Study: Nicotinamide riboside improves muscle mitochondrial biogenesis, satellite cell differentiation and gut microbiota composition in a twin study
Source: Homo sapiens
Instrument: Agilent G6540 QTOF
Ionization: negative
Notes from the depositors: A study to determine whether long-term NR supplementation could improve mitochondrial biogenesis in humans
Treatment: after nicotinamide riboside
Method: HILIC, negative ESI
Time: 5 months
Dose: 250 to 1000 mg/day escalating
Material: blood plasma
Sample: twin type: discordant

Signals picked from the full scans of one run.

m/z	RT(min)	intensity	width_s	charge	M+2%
384.988	2.20	1.5e3	7	-	-
775.002	2.20	1.1e3	23	-	-
1035.002	2.22	1.3e3	113	-	-
780.991	2.22	1.3e3	6	-	-
927.003	2.22	1.2e3	68	-	-
971.005	2.23	1.2e3	61	-	-
803.000	2.24	1.3e3	13	-	-
498.990	2.24	1.2e3	7	-	-
536.991	2.25	1.6e3	5	-	-
829.001	2.25	1.4e3	61	-	-
254.990	2.26	1.3e3	12	-	-
838.999	2.26	1.3e3	68	-	-
180.985	2.26	1.3e3	12	-	-
526.988	2.27	1.5e3	13	-	-
420.990	2.28	1.7e3	5	-	-
619.000	2.28	1.4e3	5	-	-
398.988	2.28	1.3e3	5	-	-
692.999	2.31	1.5e3	71	-	-
793.006	2.31	1.4e3	7	-	-
733.000	2.31	1.4e3	4	-	-
380.991	2.31	1.3e3	7	-	-
835.000	2.31	1.3e3	69	-	-
699.002	2.32	1.2e3	4	-	-
929.004	2.33	1.2e3	72	-	-
134.865	2.34	1.5e3	7	-	-
859.002	2.34	1.3e3	35	-	-
252.988	2.34	1.2e3	18	-	-
684.999	2.36	1.4e3	15	-	-
835.001	2.36	1.2e3	43	-	-
613.001	2.38	1.6e3	4	-	-
905.001	2.38	1.5e3	45	-	-
869.011	2.38	1.3e3	9	-	-
259.000	2.39	1.6e3	14	-	-
394.985	2.39	1.6e3	10	-	-
831.000	2.40	1.4e3	14	-	-
278.989	2.40	1.2e3	12	-	-
474.986	2.41	1.4e3	6	-	-
544.989	2.42	1.4e3	7	-	-
754.999	2.42	1.1e3	3	-	-
360.990	2.43	1.4e3	24	-	-
328.991	2.45	1.5e3	17	-	-
248.962	2.45	1.5e3	37	-	-
893.003	2.45	1.4e3	68	-	-
594.990	2.46	1.6e3	5	-	-
801.002	2.47	1.4e3	54	-	-
812.999	2.47	1.3e3	50	-	-
274.985	2.47	1.2e3	3	-	-
871.004	2.47	1.2e3	46	-	-
933.001	2.47	1.1e3	31	-	-
983.005	2.47	1.1e3	83	-	-
819.000	2.48	1.2e3	32	-	-
937.002	2.48	1.2e3	46	-	-
853.002	2.48	1.2e3	104	-	-
230.989	2.49	1.6e3	54	-	-
180.988	2.49	1.4e3	10	-	-
972.999	2.49	1.3e3	13	-	-
773.000	2.49	1.3e3	57	-	-
726.999	2.50	1.6e3	65	-	-
733.001	2.50	1.4e3	10	-	-
284.991	2.50	1.3e3	9	-	-
784.999	2.50	1.3e3	56	-	-
899.000	2.50	1.3e3	75	-	-
1011.012	2.50	1.2e3	7	-	-
879.001	2.50	1.2e3	42	-	-
802.999	2.50	1.1e3	15	-	-
739.003	2.50	1.1e3	9	-	-
627.002	2.51	1.5e3	3	-	-
719.006	2.51	1.4e3	4	-	-
925.002	2.51	1.3e3	89	-	-
825.001	2.51	1.3e3	53	-	-
847.000	2.51	1.3e3	21	-	-
817.000	2.51	1.2e3	69	-	-
364.991	2.52	1.6e3	49	-	-
191.019	2.52	1.5e3	9	-	-
286.988	2.52	1.5e3	5	-	-
330.988	2.52	1.5e3	25	-	-
92.007	2.52	1.4e3	129	-	-
782.999	2.52	1.3e3	73	-	-
891.002	2.52	1.3e3	79	-	-
312.991	2.53	1.6e3	30	-	-
789.000	2.53	1.4e3	51	-	-
808.999	2.53	1.3e3	59	-	-
742.999	2.53	1.3e3	24	-	-
492.991	2.54	1.6e3	23	-	-
668.999	2.54	1.5e3	22	-	-
807.000	2.54	1.3e3	46	-	-
857.001	2.54	1.3e3	79	-	-
242.990	2.55	1.3e3	10	-	-
234.986	2.55	1.2e3	6	-	-
564.989	2.56	1.6e3	5	-	-
576.989	2.57	1.5e3	6	-	-
794.999	2.58	1.3e3	68	-	-
590.987	2.58	1.3e3	4	-	-
843.003	2.58	1.3e3	13	-	-
907.007	2.58	1.1e3	7	-	-
770.999	2.60	1.4e3	42	-	-
915.002	2.62	1.4e3	57	-	-
711.000	2.63	1.6e3	67	-	-
799.000	2.63	1.2e3	45	-	-
280.989	2.64	1.5e3	6	-	-
878.999	2.64	1.2e3	23	-	-
570.988	2.65	1.5e3	6	-	-
865.002	2.66	1.1e3	30	-	-
346.990	2.67	1.5e3	5	-	-
180.988	2.68	1.4e3	5	-	-
246.990	2.68	1.2e3	9	-	-
815.006	2.69	1.3e3	24	-	-
774.999	2.69	1.3e3	48	-	-
132.868	2.69	1.2e3	56	-	-
291.007	2.70	1.3e3	7	-	-
691.001	2.70	1.3e3	9	-	-
889.001	2.70	1.3e3	34	-	-
638.987	2.70	1.2e3	6	-	-
665.000	2.71	1.5e3	4	-	-
266.991	2.71	1.5e3	17	-	-
803.000	2.71	1.2e3	12	-	-
903.002	2.71	1.1e3	109	-	-
334.989	2.72	1.5e3	26	-	-
608.990	2.73	1.4e3	10	-	-
687.000	2.73	1.2e3	9	-	-
843.002	2.73	1.2e3	27	-	-
729.004	2.74	1.5e3	15	-	-
656.999	2.75	1.4e3	8	-	-
977.005	2.75	1.2e3	29	-	-
973.004	2.76	1.2e3	24	-	-
259.001	2.77	1.6e3	6	-	-
809.008	2.78	1.4e3	7	-	-
360.988	2.78	1.2e3	2	-	-
851.003	2.78	1.2e3	81	-	-
236.981	2.79	1.4e3	26	-	-
656.991	2.79	1.4e3	9	-	-
829.001	2.81	1.2e3	29	-	-
682.999	2.82	1.6e3	29	-	-
442.991	2.82	1.6e3	28	-	-
416.991	2.83	1.6e3	22	-	-
919.003	2.83	1.3e3	74	-	-
690.999	2.84	1.5e3	20	-	-
380.991	2.84	1.5e3	26	-	-
328.990	2.84	1.4e3	24	-	-
648.990	2.84	1.3e3	7	-	-
881.001	2.86	1.2e3	45	-	-
752.999	2.87	1.5e3	32	-	-
719.000	2.87	1.4e3	28	-	-
665.001	2.87	1.4e3	7	-	-
759.001	2.87	1.3e3	11	-	-
821.000	2.87	1.2e3	26	-	-
971.005	2.89	1.3e3	22	-	-
242.988	2.89	1.3e3	21	-	-
278.990	2.89	1.3e3	21	-	-
875.001	2.89	1.2e3	59	-	-
528.988	2.90	1.5e3	7	-	-
252.988	2.90	1.5e3	36	-	-
694.991	2.90	1.4e3	4	-	-
761.001	2.91	1.5e3	29	-	-
346.989	2.91	1.3e3	7	-	-
312.989	2.92	1.5e3	17	-	-
809.000	2.92	1.2e3	17	-	-
605.001	2.94	1.6e3	6	-	-
811.002	2.94	1.2e3	9	-	-
534.990	2.95	1.4e3	4	-	-
330.990	2.96	1.5e3	14	-	-
993.006	2.96	1.2e3	13	-	-
592.999	2.97	1.5e3	10	-	-
855.005	2.97	1.3e3	12	-	-
856.999	2.97	1.2e3	17	-	-
430.991	2.98	1.5e3	34	-	-
584.989	2.98	1.3e3	3	-	-
844.990	3.00	1.2e3	7	-	-
928.999	3.00	1.2e3	30	-	-
669.000	3.01	1.5e3	12	-	-
398.990	3.01	1.4e3	7	-	-
382.991	3.01	1.2e3	6	-	-
795.000	3.01	1.1e3	11	-	-
780.999	3.02	1.4e3	53	-	-
236.982	3.02	1.4e3	15	-	-
845.003	3.02	1.3e3	12	-	-
444.991	3.03	1.4e3	18	-	-
745.000	3.04	1.4e3	24	-	-
474.990	3.04	1.4e3	11	-	-
811.004	3.04	1.4e3	7	-	-
656.989	3.04	1.3e3	5	-	-
230.988	3.05	1.6e3	26	-	-
701.000	3.05	1.5e3	15	-	-
939.003	3.05	1.2e3	25	-	-
879.004	3.05	1.1e3	12	-	-
640.991	3.06	1.4e3	13	-	-
380.990	3.06	1.4e3	6	-	-
208.985	3.06	1.3e3	17	-	-
404.990	3.07	1.6e3	12	-	-
494.987	3.07	1.3e3	6	-	-
787.005	3.07	1.3e3	6	-	-
848.999	3.07	1.3e3	91	-	-
610.989	3.07	1.3e3	9	-	-
587.003	3.08	1.3e3	6	-	-
791.005	3.08	1.3e3	10	-	-
670.987	3.08	1.2e3	5	-	-
291.008	3.08	1.2e3	6	-	-
446.989	3.09	1.5e3	9	-	-
576.988	3.09	1.3e3	7	-	-
316.988	3.10	1.3e3	6	-	-
538.989	3.10	1.2e3	10	-	-
648.991	3.11	1.4e3	10	-	-
500.989	3.12	1.2e3	2	-	-
256.987	3.13	1.7e3	9	-	-
536.988	3.13	1.4e3	5	-	-
286.983	3.13	1.4e3	4	-	-
843.630	3.17	1.2e3	4	-	-
1474.338	3.18	1.5e3	4	-	-
466.803	3.18	1.5e3	6	-	-
1220.455	3.18	1.3e3	5	1	-
927.594	3.18	1.3e3	4	1	-
334.983	3.18	1.2e3	6	-	-
1306.415	3.19	1.7e3	5	1	55
1390.374	3.19	1.6e3	4	1	63
1558.296	3.19	1.3e3	4	1	56
1304.416	3.20	1.2e3	5	1	-
885.613	3.21	1.6e3	4	-	-
354.985	3.26	1.4e3	10	-	-
430.991	3.26	1.3e3	8	-	-
466.988	3.26	1.3e3	4	-	-
448.990	3.26	1.2e3	7	-	-
1000.081	3.27	1.6e3	4	-	-
780.287	3.27	1.6e3	2	-	-
717.002	3.27	1.5e3	7	-	-
330.989	3.27	1.3e3	5	-	-
778.287	3.27	1.3e3	4	-	-
627.000	3.27	1.2e3	5	-	-
444.988	3.27	1.2e3	7	-	-
704.356	3.28	1.6e3	13	-	-
1008.071	3.28	1.5e3	3	-	-
782.279	3.28	1.4e3	5	-	-
352.988	3.28	1.3e3	5	-	-
554.493	3.29	1.6e3	10	-	-
260.761	3.30	1.5e3	11	-	-
140.976	3.32	1.5e3	6	-	-
329.153	3.32	1.2e3	6	-	-
87.972	3.33	1.5e3	7	-	-
293.176	3.34	1.5e3	6	-	-
184.831	3.35	1.5e3	17	-	-
583.000	3.36	1.5e3	10	-	-
330.699	3.36	1.5e3	13	-	-
182.835	3.36	1.4e3	15	-	-
1002.080	3.37	1.7e3	9	-	-
292.990	3.37	1.6e3	8	-	-
242.989	3.37	1.6e3	6	-	-
726.999	3.37	1.6e3	41	-	-
704.999	3.37	1.5e3	33	-	-
768.999	3.37	1.5e3	29	-	-
280.988	3.37	1.5e3	13	-	-
336.691	3.37	1.4e3	10	-	-
480.561	3.37	1.4e3	15	-	-
283.082	3.37	1.4e3	3	-	-
698.991	3.37	1.4e3	6	-	-
785.000	3.37	1.3e3	17	-	-
708.351	3.37	1.3e3	9	-	-
955.004	3.37	1.2e3	10	-	-
256.767	3.38	1.6e3	15	-	-
240.990	3.38	1.6e3	30	-	-
588.991	3.38	1.6e3	9	-	-
957.973	3.38	1.5e3	10	-	-
819.001	3.38	1.5e3	75	-	-
408.626	3.38	1.5e3	16	-	-
266.991	3.38	1.5e3	8	-	-
905.002	3.38	1.4e3	45	-	-
290.903	3.38	1.3e3	2	-	-
272.990	3.38	1.3e3	17	-	-
879.002	3.38	1.3e3	69	-	-
885.003	3.38	1.3e3	75	-	-
911.003	3.38	1.3e3	9	-	-
993.006	3.38	1.2e3	4	-	-
813.002	3.39	1.7e3	15	-	-
164.836	3.39	1.6e3	21	-	-
630.423	3.39	1.6e3	13	-	-
286.988	3.39	1.5e3	9	-	-
136.863	3.39	1.5e3	4	-	-
831.002	3.39	1.4e3	78	-	-
863.001	3.39	1.3e3	64	-	-
787.002	3.39	1.3e3	18	-	-
807.003	3.39	1.3e3	7	-	-
798.999	3.39	1.3e3	32	-	-
632.420	3.40	1.6e3	12	-	-
328.990	3.40	1.5e3	10	-	-
778.999	3.40	1.5e3	29	-	-
762.999	3.40	1.4e3	39	-	-
843.005	3.40	1.4e3	12	-	-
823.001	3.40	1.3e3	69	-	-
969.005	3.40	1.3e3	15	-	-
713.005	3.40	1.2e3	8	-	-
889.005	3.40	1.2e3	31	-	-
742.999	3.41	1.5e3	53	-	-
829.002	3.41	1.4e3	23	-	-
484.556	3.41	1.4e3	13	-	-
793.000	3.41	1.4e3	34	-	-
995.010	3.41	1.2e3	11	-	-
310.991	3.41	1.2e3	22	-	-
560.486	3.41	1.2e3	10	-	-
951.002	3.41	1.2e3	14	-	-
723.000	3.42	1.6e3	16	-	-
869.004	3.42	1.4e3	28	-	-
839.003	3.42	1.4e3	15	-	-
865.001	3.42	1.4e3	46	-	-
841.001	3.42	1.3e3	26	-	-
913.000	3.42	1.3e3	37	-	-
821.000	3.42	1.3e3	21	-	-
933.003	3.42	1.2e3	17	-	-
825.000	3.43	1.5e3	28	-	-
695.000	3.43	1.3e3	12	-	-
875.001	3.43	1.3e3	57	-	-
956.990	3.43	1.3e3	21	-	-
802.999	3.43	1.3e3	30	-	-
919.001	3.43	1.2e3	35	-	-
938.999	3.43	1.2e3	15	-	-
985.002	3.43	1.2e3	72	-	-
236.982	3.44	1.6e3	26	-	-
747.006	3.44	1.3e3	3	-	-
923.004	3.44	1.2e3	73	-	-
707.002	3.45	1.3e3	10	-	-
851.001	3.45	1.3e3	35	-	-
777.005	3.46	1.5e3	7	-	-
322.989	3.46	1.5e3	6	-	-
881.001	3.46	1.3e3	75	-	-
856.999	3.46	1.3e3	22	-	-
278.988	3.46	1.2e3	4	-	-
981.002	3.47	1.2e3	74	-	-
805.002	3.48	1.5e3	12	-	-
833.003	3.48	1.4e3	29	-	-
767.002	3.48	1.4e3	10	-	-
208.985	3.49	1.1e3	13	-	-
146.988	3.49	1.1e3	4	-	-
628.999	3.50	1.6e3	30	-	-
677.001	3.50	1.2e3	5	-	-
643.000	3.51	1.6e3	5	-	-
944.988	3.51	1.2e3	4	-	-
462.177	3.52	1.3e3	4	-	-
775.000	3.52	1.3e3	28	-	-
925.003	3.52	1.1e3	72	-	-
254.989	3.53	1.4e3	26	-	-
256.986	3.53	1.4e3	4	-	-
734.991	3.55	1.5e3	14	-	-
679.000	3.56	1.6e3	38	-	-
653.001	3.56	1.3e3	4	-	-
286.987	3.56	1.2e3	6	-	-
280.991	3.57	1.6e3	7	-	-
807.000	3.57	1.5e3	34	-	-
270.988	3.57	1.3e3	17	-	-
733.000	3.58	1.6e3	46	-	-
719.001	3.58	1.6e3	23	-	-
691.000	3.58	1.5e3	12	-	-
930.999	3.58	1.2e3	23	-	-
442.990	3.59	1.5e3	9	-	-
288.999	3.59	1.2e3	4	-	-
186.918	3.59	1.2e3	12	-	-
871.001	3.60	1.3e3	35	-	-
199.805	3.60	1.2e3	24	-	-
322.990	3.61	1.6e3	4	-	-
278.990	3.61	1.3e3	3	-	-
891.002	3.61	1.2e3	53	-	-
751.004	3.61	1.2e3	5	-	-
855.000	3.63	1.2e3	77	-	-
754.999	3.64	1.5e3	45	-	-
286.991	3.65	1.4e3	4	-	-
274.986	3.65	1.2e3	7	-	-
783.001	3.66	1.4e3	75	-	-
955.009	3.66	1.2e3	13	-	-
168.990	3.67	1.4e3	27	-	-
328.988	3.68	1.3e3	11	-	-
266.989	3.70	1.3e3	27	-	-
242.989	3.71	1.7e3	56	-	-
258.999	3.71	1.6e3	10	-	-
801.003	3.71	1.5e3	5	-	-
839.002	3.71	1.2e3	10	-	-
357.054	3.72	1.3e3	5	-	-
460.991	3.73	1.6e3	10	-	-
770.999	3.73	1.5e3	57	-	-
911.003	3.73	1.3e3	64	-	-
724.991	3.73	1.1e3	5	-	-
446.991	3.74	1.5e3	10	-	-
691.000	3.74	1.4e3	15	-	-
859.000	3.75	1.2e3	29	-	-
254.989	3.75	1.1e3	8	-	-
236.979	3.78	1.3e3	12	-	-
284.989	3.78	1.1e3	4	-	-
544.991	3.79	1.6e3	23	-	-
969.004	3.81	1.3e3	59	-	-
769.006	3.82	1.6e3	12	-	-
719.006	3.83	1.3e3	7	-	-
364.988	3.84	1.6e3	4	-	-
330.988	3.84	1.5e3	15	-	-
220.986	3.84	1.2e3	24	-	-
837.001	3.84	1.2e3	34	-	-
1013.007	3.86	1.2e3	32	-	-
779.002	3.87	1.4e3	31	-	-
839.005	3.87	1.2e3	10	-	-
460.989	3.88	1.4e3	9	-	-
859.010	3.88	1.3e3	4	-	-
816.999	3.89	1.3e3	45	-	-
278.989	3.89	1.3e3	17	-	-
284.990	3.91	1.4e3	6	-	-
766.999	3.92	1.3e3	26	-	-
845.000	3.93	1.5e3	46	-	-
